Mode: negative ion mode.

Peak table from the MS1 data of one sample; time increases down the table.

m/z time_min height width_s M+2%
718.021 47.53 1.3e3 16 -
979.552 47.58 2.1e3 11 -
416.090 47.71 1.3e4 672 -
349.106 47.71 6.4e3 674 -
484.078 47.71 3.2e3 642 -
462.911 47.75 5.2e3 648 -
460.914 47.75 3.8e3 642 -
951.519 47.85 2.7e3 14 -
1178.436 47.85 1.2e3 139 -
866.304 47.89 1.3e3 106 -
276.921 47.94 1.4e3 339 -
304.113 47.98 2.8e3 669 -
590.055 48.03 5.0e3 673 -
322.123 48.03 1.5e3 345 -
464.908 48.07 2.4e3 339 -
160.957 48.16 6.6e3 137 -
528.902 48.16 1.1e3 290 -
592.051 48.33 3.6e3 636 -
649.367 48.33 2.2e3 663 -
683.278 48.33 9.9e2 10 -
951.520 48.38 3.0e3 10 -
1051.292 48.42 2.2e3 542 -
962.502 48.42 1.4e3 182 -
673.289 48.46 4.0e3 16 -
689.284 48.46 2.7e3 16 -
569.225 48.55 1.1e3 18 -
613.252 48.59 1.6e3 16 -
162.954 48.64 4.6e3 108 -
673.418 48.64 2.1e3 16 -
836.361 48.64 1.4e3 220 -
1319.655 48.68 1.8e3 347 -
174.956 48.68 1.1e3 43 -
522.248 48.77 2.7e3 13 -
220.959 48.82 1.5e4 30 -
944.320 48.82 2.8e3 670 -
375.294 48.90 1.5e3 97 -
549.258 48.90 1.1e3 134 -
819.476 48.90 1.1e3 12 -
280.983 48.94 1.7e3 22 -
678.399 48.94 1.1e3 97 -
